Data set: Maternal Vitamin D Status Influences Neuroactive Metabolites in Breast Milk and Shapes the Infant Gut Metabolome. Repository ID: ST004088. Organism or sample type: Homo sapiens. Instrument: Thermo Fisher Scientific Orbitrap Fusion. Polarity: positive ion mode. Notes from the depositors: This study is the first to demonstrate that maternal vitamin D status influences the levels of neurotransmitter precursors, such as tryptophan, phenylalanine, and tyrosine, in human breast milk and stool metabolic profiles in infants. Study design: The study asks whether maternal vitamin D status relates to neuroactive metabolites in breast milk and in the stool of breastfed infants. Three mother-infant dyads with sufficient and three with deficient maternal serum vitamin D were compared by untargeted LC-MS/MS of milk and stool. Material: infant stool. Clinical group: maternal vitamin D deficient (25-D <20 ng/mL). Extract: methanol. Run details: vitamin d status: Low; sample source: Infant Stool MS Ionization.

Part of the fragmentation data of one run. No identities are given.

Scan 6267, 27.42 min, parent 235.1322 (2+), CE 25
(72.3199 36%);(77.1354 33%);(88.1209 32%);(98.6297 32%);(135.5338 34%);(138.3370 37%);(140.6815 40%);(165.2707 35%);(173.5409 41%);(173.5482 88%);(181.2657 34%);(202.0777 100%);(239.1866 34%);(239.2005 35%);(275.0093 39%);(336.4179 42%);(337.7041 42%);(403.0569 37%)

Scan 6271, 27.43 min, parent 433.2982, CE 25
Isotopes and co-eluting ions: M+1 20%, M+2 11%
(197.0119 7%);(202.0777 9%);(213.0064 9%);(214.9862 10%);(229.0015 45%);(232.9965 5%);(236.0228 4%);(247.0120 12%);(248.9912 4%);(252.0178 11%);(267.0899 13%);(281.1061 18%);(283.0848 8%);(299.0800 8%);(393.2980 100%);(433.2989 97%)

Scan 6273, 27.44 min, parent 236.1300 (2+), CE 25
(68.3905 43%);(92.7259 38%);(95.1453 40%);(136.9272 38%);(150.9303 45%);(150.9395 38%);(150.9494 40%);(173.5460 44%);(183.4881 46%);(190.5863 36%);(191.4504 36%);(195.0880 59%);(202.0777 100%);(206.0014 40%);(209.1740 43%);(214.4376 41%);(327.4920 42%);(386.5575 38%)

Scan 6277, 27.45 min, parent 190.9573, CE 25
(59.0492 5%);(108.9042 100%);(149.9307 48%);(167.9415 11%);(190.9572 7%)

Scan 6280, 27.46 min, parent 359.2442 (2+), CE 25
(90.7352 31%);(95.0856 40%);(95.4591 30%);(143.3012 34%);(173.5432 67%);(194.4093 33%);(202.0777 80%);(232.3441 38%);(240.1290 67%);(241.0212 90%);(359.2440 100%);(405.2153 43%);(477.6904 29%);(479.2500 36%);(551.2100 29%)

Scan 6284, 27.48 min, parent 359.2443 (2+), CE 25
(109.6861 34%);(119.2683 36%);(131.7803 32%);(132.8324 41%);(146.7310 33%);(162.8418 37%);(173.5465 61%);(201.3341 40%);(202.0777 100%);(220.4373 36%);(241.0218 53%);(243.0171 54%);(251.3068 36%);(536.1547 37%);(543.7100 46%);(714.8051 40%)

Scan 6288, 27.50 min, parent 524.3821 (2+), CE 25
(150.9398 6%);(202.0777 14%);(239.2370 12%);(240.1296 42%);(240.6305 11%);(241.0217 37%);(243.0180 9%);(313.2724 7%);(358.2463 7%);(359.2448 100%);(359.7463 32%);(360.2444 37%);(405.2155 18%);(407.2079 7%);(461.2413 12%);(462.0772 6%);(479.2547 15%);(480.2572 8%)

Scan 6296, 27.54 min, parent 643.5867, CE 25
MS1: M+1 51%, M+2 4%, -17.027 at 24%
(117.0365 4%);(171.0140 8%);(202.0777 5%);(229.0016 8%);(281.1057 5%);(313.2733 5%);(391.3064 4%);(601.4860 45%);(602.4885 100%);(603.4877 42%);(643.5865 8%)

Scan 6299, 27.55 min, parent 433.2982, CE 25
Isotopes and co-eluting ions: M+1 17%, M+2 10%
(197.0116 10%);(202.0777 7%);(213.0066 11%);(214.9857 8%);(229.0014 33%);(238.0013 5%);(247.0119 11%);(252.0169 6%);(267.0899 7%);(281.1054 8%);(283.0855 4%);(297.1003 4%);(299.0804 5%);(393.2973 85%);(433.2979 100%)

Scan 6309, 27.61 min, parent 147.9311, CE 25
(59.0301 5%);(61.9676 5%);(64.9273 36%);(92.0763 5%);(105.9536 12%);(123.9643 100%)

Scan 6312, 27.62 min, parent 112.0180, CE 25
(52.0456 24%);(61.9549 26%);(88.0043 100%);(89.0022 73%);(97.0094 30%)

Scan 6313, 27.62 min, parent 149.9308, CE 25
(81.4239 85%);(99.7276 100%);(106.4879 81%);(132.4367 76%);(132.6128 76%);(137.2771 97%)

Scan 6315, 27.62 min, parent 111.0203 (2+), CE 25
(61.4785 7%);(69.0448 100%);(76.9011 7%);(80.9684 8%);(83.1173 8%);(87.0041 8%);(97.0095 43%);(98.5119 11%);(99.5120 10%);(100.0111 9%);(108.5175 29%);(111.0201 18%);(115.9639 20%);(133.9747 10%);(167.0744 8%);(173.5418 12%);(173.5493 12%);(202.0777 19%)

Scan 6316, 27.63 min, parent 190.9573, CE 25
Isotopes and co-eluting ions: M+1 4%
(108.9042 100%);(149.0234 5%);(149.9307 53%);(167.9412 9%);(190.9573 4%)

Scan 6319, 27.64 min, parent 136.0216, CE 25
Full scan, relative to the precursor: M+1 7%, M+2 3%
(109.0107 3%);(136.0214 100%)

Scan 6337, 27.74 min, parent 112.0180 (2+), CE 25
(62.4877 27%);(68.9685 28%);(85.1248 32%);(94.3103 28%);(97.0095 100%);(98.0071 49%);(99.5122 28%);(100.0111 46%);(103.2127 26%);(107.0124 30%);(108.5175 90%);(109.5153 61%);(112.0180 34%);(115.9641 27%);(117.9591 33%);(173.5486 29%);(202.0777 76%);(202.4903 29%)

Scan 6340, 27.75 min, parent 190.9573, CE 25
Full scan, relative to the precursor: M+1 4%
(108.9042 100%);(149.9307 50%);(167.9413 10%)

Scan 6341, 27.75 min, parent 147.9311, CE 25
(55.9372 4%);(64.9273 36%);(105.9537 10%);(123.9643 100%)

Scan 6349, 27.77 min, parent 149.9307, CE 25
(51.3244 81%);(53.8896 85%);(62.6106 70%);(65.0073 76%);(67.5690 78%);(77.3311 70%);(82.8425 72%);(87.8113 78%);(90.0527 75%);(147.6927 100%)

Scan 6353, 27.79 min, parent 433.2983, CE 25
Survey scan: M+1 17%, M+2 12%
(73.0447 5%);(101.0179 5%);(197.0120 6%);(202.0777 12%);(213.0067 13%);(214.9857 8%);(229.0015 35%);(230.0000 6%);(232.9955 7%);(247.0110 10%);(252.0167 11%);(267.0897 9%);(281.1054 17%);(283.0850 10%);(297.1005 6%);(393.2981 100%);(433.2991 93%)

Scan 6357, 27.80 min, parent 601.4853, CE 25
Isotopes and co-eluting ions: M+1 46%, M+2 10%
(197.0117 23%);(198.9909 12%);(202.0777 6%);(213.0066 33%);(214.9858 38%);(229.0014 100%);(230.0015 9%);(232.9963 17%);(236.0224 9%);(238.0018 14%);(247.0120 31%);(248.9913 6%);(252.0174 27%);(267.0898 17%);(281.1057 13%);(283.0848 10%);(297.1005 7%);(299.0797 8%)

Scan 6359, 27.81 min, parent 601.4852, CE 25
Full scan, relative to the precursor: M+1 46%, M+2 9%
(197.0118 15%);(202.0777 22%);(213.0065 25%);(214.0063 21%);(214.9860 27%);(215.0035 18%);(215.9856 17%);(216.9835 15%);(229.0015 100%);(230.0014 49%);(230.9984 43%);(232.9962 16%);(247.0121 25%);(248.0124 14%);(252.0180 20%);(281.1043 13%);(282.1073 15%);(283.0858 14%)

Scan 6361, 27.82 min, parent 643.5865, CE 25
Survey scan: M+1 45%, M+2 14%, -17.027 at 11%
(171.0139 11%);(197.0115 5%);(202.0777 5%);(213.0067 8%);(214.9858 8%);(229.0014 21%);(230.0015 7%);(281.1054 8%);(391.3068 5%);(601.4861 44%);(602.4884 100%);(603.4876 44%);(643.5886 8%)

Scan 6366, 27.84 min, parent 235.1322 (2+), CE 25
(83.1657 29%);(95.8788 33%);(97.3767 39%);(112.5611 31%);(125.9254 38%);(131.1817 30%);(173.5419 41%);(173.5491 41%);(174.7720 33%);(191.7754 31%);(202.0777 100%);(229.5046 34%);(256.8636 32%);(345.4209 35%);(412.2009 36%)

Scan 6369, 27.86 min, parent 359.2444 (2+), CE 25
(83.1021 34%);(112.9699 37%);(129.0950 31%);(173.5438 77%);(180.1470 34%);(197.4346 39%);(202.0777 100%);(207.2435 36%);(275.8026 36%);(362.4549 43%);(452.1261 36%);(710.2345 37%)

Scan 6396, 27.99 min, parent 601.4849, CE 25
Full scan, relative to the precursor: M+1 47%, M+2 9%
(197.0115 2%);(213.0066 4%);(214.9858 2%);(229.0015 9%);(230.0017 1%);(232.9964 2%);(236.0228 1%);(247.0121 4%);(252.0175 3%);(267.0898 3%);(281.1057 6%);(282.1065 1%);(283.0845 2%);(297.1008 3%);(299.0799 2%);(435.2777 1%);(449.2936 1%);(601.4856 100%)

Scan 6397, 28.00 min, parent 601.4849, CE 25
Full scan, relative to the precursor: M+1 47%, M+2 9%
(197.0116 8%);(198.9908 4%);(213.0065 15%);(214.0067 3%);(214.9858 12%);(229.0014 37%);(230.0014 9%);(232.9962 4%);(247.0121 6%);(267.0899 10%);(281.1055 15%);(282.1065 6%);(283.0848 10%);(297.1005 9%);(299.0798 4%);(435.2777 3%);(449.2933 3%);(601.4856 100%)

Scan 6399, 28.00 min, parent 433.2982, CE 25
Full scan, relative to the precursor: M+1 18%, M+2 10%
(197.0116 7%);(202.0777 6%);(213.0065 6%);(214.9857 6%);(229.0014 19%);(232.9967 5%);(247.0117 6%);(252.0171 7%);(267.0896 9%);(281.1056 14%);(283.0848 6%);(297.1002 8%);(299.0793 4%);(317.0893 3%);(393.2977 61%);(433.2982 100%)

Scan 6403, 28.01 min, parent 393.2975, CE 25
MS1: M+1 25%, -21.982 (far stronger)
(83.9821 3%);(86.0965 5%);(97.9454 3%);(119.9418 3%);(120.1200 3%);(122.0764 3%);(132.1016 7%);(149.0232 9%);(150.0264 4%);(151.8404 3%);(163.0538 3%);(202.0777 8%);(237.7690 3%);(244.3042 4%);(265.7117 3%);(393.2971 100%)

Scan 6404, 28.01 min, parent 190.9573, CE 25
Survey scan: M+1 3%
(106.9046 4%);(108.9042 100%);(149.9307 45%);(167.9413 10%)

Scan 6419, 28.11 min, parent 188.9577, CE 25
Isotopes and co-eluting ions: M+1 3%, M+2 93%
(106.9045 100%);(147.9310 43%);(165.9416 9%);(188.9577 7%)

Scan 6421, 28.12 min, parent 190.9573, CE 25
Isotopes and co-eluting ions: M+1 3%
(108.9042 100%);(149.9307 52%);(167.9413 14%);(190.9574 8%)

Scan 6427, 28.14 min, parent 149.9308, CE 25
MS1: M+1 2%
(58.6556 85%);(62.1479 77%);(63.3828 75%);(68.8957 72%);(69.4295 80%);(74.0322 100%);(91.1772 75%);(95.5126 73%);(96.6442 70%);(98.4011 91%);(100.2503 76%);(133.7351 78%)

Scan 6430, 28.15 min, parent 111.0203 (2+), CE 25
(55.6019 8%);(67.4597 7%);(69.0448 100%);(85.1470 9%);(88.0043 26%);(88.5034 8%);(97.0097 8%);(97.7462 7%);(99.5120 9%);(115.9640 18%);(123.5552 7%);(126.0803 8%);(133.1911 8%);(134.9724 7%);(158.0507 7%);(161.0971 7%);(202.0777 20%);(210.4733 8%)

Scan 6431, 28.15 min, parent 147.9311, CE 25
(64.9273 34%);(64.9559 4%);(102.9892 5%);(105.9539 8%);(123.9642 100%)

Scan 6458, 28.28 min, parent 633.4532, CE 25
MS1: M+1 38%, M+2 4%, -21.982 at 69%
(85.9408 2%);(115.8422 2%);(150.9332 4%);(150.9404 2%);(202.0777 5%);(217.7784 2%);(298.2828 2%);(299.2855 2%);(365.1969 2%);(503.1466 2%);(633.4543 100%)

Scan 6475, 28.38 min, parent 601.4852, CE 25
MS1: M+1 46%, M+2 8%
(197.0115 3%);(198.9909 2%);(213.0066 5%);(214.9858 5%);(229.0014 15%);(230.0018 2%);(232.9963 3%);(236.0224 1%);(238.0019 2%);(247.0120 5%);(252.0176 5%);(267.0900 3%);(281.1057 4%);(283.0848 3%);(297.1003 2%);(299.0805 2%);(435.2777 1%);(601.4855 100%)

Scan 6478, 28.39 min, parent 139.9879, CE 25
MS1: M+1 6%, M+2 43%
(69.9500 49%);(116.9719 100%);(133.0111 45%);(133.0170 49%)

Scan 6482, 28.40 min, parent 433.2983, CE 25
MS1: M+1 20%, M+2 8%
(81.9795 6%);(150.9294 7%);(150.9369 8%);(150.9514 6%);(197.0115 23%);(198.9916 8%);(202.0777 13%);(213.0065 24%);(214.9859 44%);(229.0015 100%);(247.0123 9%);(267.0901 23%);(281.1055 11%);(283.0848 12%);(299.0792 8%);(393.2983 59%);(396.1677 6%);(433.2984 66%)

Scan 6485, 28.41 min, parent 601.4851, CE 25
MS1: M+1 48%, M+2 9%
(150.9350 13%);(197.0116 25%);(199.9904 11%);(202.0777 21%);(213.0064 31%);(214.0078 15%);(214.9858 43%);(215.0038 20%);(215.9859 18%);(229.0015 100%);(230.0015 60%);(230.9984 57%);(247.0121 14%);(267.0904 20%);(268.0914 17%);(269.0881 12%);(281.1061 16%);(282.1066 18%)

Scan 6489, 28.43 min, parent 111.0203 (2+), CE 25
(67.5399 8%);(69.0448 100%);(70.0483 10%);(88.8179 8%);(90.0475 9%);(95.3973 10%);(97.0095 24%);(100.0111 10%);(104.6494 10%);(108.5176 17%);(111.0204 14%);(115.9640 15%);(118.8462 10%);(130.9822 8%);(133.8890 9%);(135.8918 8%);(173.5422 39%);(202.0777 24%)

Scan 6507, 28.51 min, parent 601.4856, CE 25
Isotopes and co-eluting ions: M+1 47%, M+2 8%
(197.0117 23%);(198.9908 9%);(213.0066 36%);(214.9858 33%);(229.0014 100%);(230.0015 12%);(232.9962 21%);(236.0224 9%);(238.0020 12%);(247.0120 34%);(248.9910 7%);(252.0175 29%);(267.0898 16%);(281.1054 17%);(283.0848 12%);(297.1002 7%);(299.0796 9%);(601.4854 95%)

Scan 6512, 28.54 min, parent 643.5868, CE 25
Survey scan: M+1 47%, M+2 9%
(171.0140 4%);(202.0777 4%);(229.0016 10%);(281.1055 5%);(601.4858 35%);(602.4882 100%);(603.4869 44%);(643.5849 9%)

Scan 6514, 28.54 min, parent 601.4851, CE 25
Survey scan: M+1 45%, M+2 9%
(197.0115 25%);(213.0066 34%);(214.0066 22%);(214.9858 34%);(215.0035 23%);(215.9855 23%);(216.9828 17%);(229.0015 100%);(230.0016 59%);(230.9986 67%);(232.9964 24%);(238.0018 18%);(247.0121 33%);(248.0119 17%);(249.0090 24%);(252.0174 26%);(253.0174 19%);(254.0145 21%)

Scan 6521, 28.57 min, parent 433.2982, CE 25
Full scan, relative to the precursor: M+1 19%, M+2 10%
(72.9718 6%);(160.0393 8%);(197.0117 15%);(198.9903 12%);(202.0777 17%);(213.0064 30%);(214.9858 24%);(229.0015 93%);(230.0014 7%);(230.9802 6%);(247.0127 12%);(267.0899 31%);(281.1059 42%);(283.0850 39%);(297.1003 14%);(299.0798 26%);(393.2979 88%);(433.2986 100%)

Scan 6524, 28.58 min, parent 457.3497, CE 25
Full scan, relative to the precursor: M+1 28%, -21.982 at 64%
(67.0451 1%);(159.1786 1%);(202.0777 2%);(220.8326 1%);(266.8363 1%);(382.2346 1%);(392.9506 1%);(451.0364 1%);(457.3496 100%)

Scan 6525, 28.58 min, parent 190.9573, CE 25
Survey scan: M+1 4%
(106.9045 5%);(108.9042 100%);(149.9306 52%);(150.9366 4%);(167.9414 11%)

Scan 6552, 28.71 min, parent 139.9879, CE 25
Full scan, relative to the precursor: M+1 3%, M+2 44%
(68.9382 69%);(86.0338 64%);(116.9718 100%);(139.9874 63%)

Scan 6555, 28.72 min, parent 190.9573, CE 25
(108.9042 100%);(149.9307 42%);(167.9414 6%);(190.9571 12%)

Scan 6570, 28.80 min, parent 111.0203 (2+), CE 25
(61.6368 8%);(69.0448 100%);(70.7850 8%);(72.0835 9%);(78.6977 10%);(88.1981 7%);(97.0095 19%);(99.9686 7%);(102.8215 8%);(103.3929 10%);(108.5177 11%);(115.9637 9%);(173.5408 8%);(173.5478 13%);(187.5230 8%);(202.0777 21%);(205.3118 9%)

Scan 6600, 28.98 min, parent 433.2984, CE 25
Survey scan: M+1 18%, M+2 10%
(197.0118 10%);(202.0777 10%);(213.0067 13%);(214.9853 9%);(229.0014 35%);(232.9963 7%);(236.0227 4%);(247.0118 16%);(252.0171 10%);(267.0906 9%);(281.1056 13%);(283.0841 7%);(297.1007 4%);(299.0798 6%);(349.2072 4%);(393.2979 62%);(420.6609 4%);(433.2990 100%)

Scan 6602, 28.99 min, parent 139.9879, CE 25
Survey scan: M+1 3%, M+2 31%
(55.6267 80%);(56.0281 66%);(68.8701 82%);(71.4740 75%);(86.2435 89%);(86.5471 77%);(102.2098 80%);(102.7456 74%);(104.4108 73%);(110.7308 71%);(116.6057 77%);(116.9721 100%);(122.0793 77%)

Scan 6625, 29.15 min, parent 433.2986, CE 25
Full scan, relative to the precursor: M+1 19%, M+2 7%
(202.0777 3%);(229.0013 9%);(281.1053 7%);(297.1010 3%);(393.2974 78%);(433.2980 100%)

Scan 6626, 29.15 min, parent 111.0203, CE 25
(59.4515 9%);(61.1524 10%);(61.2988 11%);(69.0448 100%);(69.1697 10%);(85.1795 10%);(88.0043 11%);(88.4272 11%);(95.0027 9%)

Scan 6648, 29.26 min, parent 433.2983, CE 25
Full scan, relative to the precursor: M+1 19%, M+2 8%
(197.0117 9%);(198.9907 4%);(202.0777 4%);(213.0067 11%);(214.9858 10%);(229.0014 35%);(232.9965 6%);(247.0121 11%);(252.0173 9%);(267.0898 9%);(281.1055 11%);(283.0845 7%);(297.1003 6%);(299.0797 6%);(393.2974 100%);(433.2982 78%)

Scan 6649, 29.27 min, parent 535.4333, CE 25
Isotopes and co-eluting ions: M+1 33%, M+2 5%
(202.0777 15%);(262.2786 6%);(402.6892 5%);(450.9771 5%);(535.4343 100%)

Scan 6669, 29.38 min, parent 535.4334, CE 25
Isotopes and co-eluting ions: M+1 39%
(75.0329 7%);(149.1872 8%);(150.9309 9%);(150.9375 12%);(190.2281 7%);(202.0777 24%);(257.2521 9%);(341.8256 8%);(370.3339 10%);(376.9235 8%);(447.8047 9%);(535.4346 100%)

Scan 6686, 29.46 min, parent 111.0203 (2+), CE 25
(59.0836 9%);(66.6534 12%);(69.0448 100%);(88.0149 9%);(118.3998 10%);(173.5437 19%);(183.7261 11%);(202.0777 28%);(217.4762 11%)

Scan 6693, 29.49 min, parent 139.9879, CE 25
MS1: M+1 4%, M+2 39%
(56.4081 71%);(61.3105 86%);(64.4256 80%);(116.9718 99%);(125.4881 100%)

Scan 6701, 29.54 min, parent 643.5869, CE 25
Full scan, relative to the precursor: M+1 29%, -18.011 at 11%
(171.0134 33%);(202.0777 95%);(229.0013 100%);(364.8281 34%);(419.1280 34%)
